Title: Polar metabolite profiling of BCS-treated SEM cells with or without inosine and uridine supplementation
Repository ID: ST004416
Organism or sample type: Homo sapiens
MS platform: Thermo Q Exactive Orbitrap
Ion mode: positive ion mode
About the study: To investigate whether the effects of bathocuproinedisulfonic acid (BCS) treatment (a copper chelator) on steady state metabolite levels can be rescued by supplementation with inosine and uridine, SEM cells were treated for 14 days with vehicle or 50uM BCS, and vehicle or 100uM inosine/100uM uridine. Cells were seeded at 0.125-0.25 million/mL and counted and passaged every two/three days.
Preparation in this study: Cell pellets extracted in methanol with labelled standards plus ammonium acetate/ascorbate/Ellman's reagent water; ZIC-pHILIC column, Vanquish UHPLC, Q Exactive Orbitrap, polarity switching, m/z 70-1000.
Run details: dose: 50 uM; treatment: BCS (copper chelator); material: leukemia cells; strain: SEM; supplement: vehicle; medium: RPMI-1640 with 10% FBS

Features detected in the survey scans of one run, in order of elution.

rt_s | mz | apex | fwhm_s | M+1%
578 | 708.487 | 1.3e5 | 80 | -
578 | 428.384 | 1.1e5 | 28 | -
578 | 401.070 | 9.9e4 | 50 | -
578 | 542.116 | 9.6e4 | 10 | -
578 | 283.175 | 9.1e4 | 28 | -
579 | 303.068 | 2.2e5 | 23 | -
579 | 283.018 | 2.1e5 | 15 | -
579 | 209.003 | 1.5e5 | 20 | -
579 | 152.071 | 8.1e4 | 19 | -
580 | 290.145 | 1.6e5 | 16 | -
580 | 150.113 | 8.5e4 | 40 | -
581 | 248.087 | 2.8e5 | 21 | -
581 | 184.009 | 2.1e5 | 6 | -
582 | 184.141 | 3.2e5 | 15 | -
582 | 246.061 | 2.4e5 | 48 | -
582 | 357.055 | 2.3e5 | 13 | -
582 | 447.074 | 2.3e5 | 37 | -
582 | 264.047 | 1.1e5 | 22 | -
582 | 302.243 | 8.9e4 | 29 | -
584 | 184.049 | 4.5e5 | 22 | -
584 | 431.079 | 1.8e5 | 36 | -
584 | 308.069 | 7.3e4 | 6 | -
585 | 304.161 | 8.8e4 | 15 | -
586 | 262.139 | 9.2e4 | 15 | -
586 | 285.058 | 8.8e4 | 15 | -
587 | 319.077 | 6.8e5 | 8 | -
587 | 158.154 | 5.3e5 | 187 | -
587 | 164.103 | 2.9e5 | 9 | -
587 | 478.062 | 1.0e5 | 10 | -
587 | 315.174 | 8.7e4 | 73 | -
587 | 155.045 | 8.4e4 | 12 | -
587 | 518.257 | 7.6e4 | 19 | -
587 | 752.513 | 6.2e4 | 10 | -
587 | 403.064 | 5.9e4 | 13 | -
588 | 319.063 | 7.2e5 | 51 | 12
588 | 184.066 | 4.6e5 | 24 | -
588 | 312.092 | 3.0e5 | 40 | -
588 | 245.026 | 1.9e5 | 14 | -
588 | 405.113 | 1.8e5 | 33 | -
588 | 234.108 | 1.1e5 | 27 | -
588 | 105.110 | 1.0e5 | 20 | -
588 | 186.124 | 6.8e4 | 14 | -
589 | 230.027 | 3.6e5 | 20 | -
589 | 234.077 | 3.5e5 | 20 | -
589 | 223.075 | 2.9e5 | 19 | -
589 | 361.037 | 1.4e5 | 22 | -
589 | 333.021 | 1.3e5 | 14 | -
589 | 247.043 | 1.3e5 | 37 | -
589 | 387.070 | 1.1e5 | 10 | -
589 | 390.133 | 8.9e4 | 9 | -
589 | 72.081 | 8.8e4 | 12 | -
589 | 335.037 | 8.7e4 | 13 | -
589 | 416.120 | 8.4e4 | 7 | -
589 | 146.165 | 8.4e4 | 15 | -
589 | 396.394 | 7.0e4 | 13 | -
591 | 457.304 | 2.8e5 | 341 | 35
591 | 369.053 | 1.7e5 | 12 | -
591 | 263.054 | 1.4e5 | 24 | -
591 | 198.097 | 1.2e5 | 23 | -
591 | 183.029 | 1.0e5 | 30 | -
591 | 463.071 | 9.7e4 | 16 | -
591 | 114.055 | 9.2e4 | 30 | -
591 | 449.337 | 8.3e4 | 19 | -
591 | 475.048 | 6.6e4 | 12 | -
591 | 377.070 | 6.2e4 | 9 | -
592 | 244.079 | 7.1e5 | 12 | 12
592 | 410.373 | 1.2e5 | 192 | -
592 | 421.075 | 1.2e5 | 12 | -
592 | 391.101 | 9.1e4 | 6 | -
592 | 106.086 | 7.9e4 | 16 | -
593 | 289.053 | 8.9e5 | 19 | 11
593 | 389.130 | 5.2e5 | 12 | -
593 | 214.032 | 4.2e5 | 31 | -
593 | 299.037 | 3.2e5 | 12 | -
593 | 192.987 | 2.8e5 | 14 | -
593 | 327.032 | 1.7e5 | 17 | -
593 | 383.117 | 1.3e5 | 15 | -
593 | 116.034 | 7.4e4 | 13 | -
593 | 152.057 | 7.3e4 | 9 | -
594 | 205.082 | 2.6e5 | 14 | -
594 | 213.048 | 1.2e5 | 7 | -
594 | 276.155 | 9.1e4 | 8 | -
594 | 796.620 | 7.9e4 | 13 | -
594 | 130.086 | 7.1e4 | 12 | -
594 | 100.039 | 6.9e4 | 12 | -
595 | 345.042 | 5.1e5 | 14 | -
595 | 444.379 | 4.2e5 | 68 | -
595 | 404.060 | 1.8e5 | 20 | -
595 | 415.084 | 1.3e5 | 10 | -
595 | 118.079 | 1.1e5 | 14 | -
595 | 178.071 | 9.7e4 | 15 | -
595 | 200.184 | 5.7e4 | 10 | -
596 | 281.027 | 1.9e5 | 12 | -
596 | 297.021 | 1.4e5 | 16 | -
596 | 360.140 | 1.1e5 | 16 | -
596 | 156.102 | 8.0e4 | 116 | -
596 | 243.061 | 7.1e4 | 9 | -
598 | 261.071 | 7.3e5 | 15 | -
598 | 363.032 | 3.4e5 | 12 | -
598 | 313.029 | 2.5e5 | 14 | -
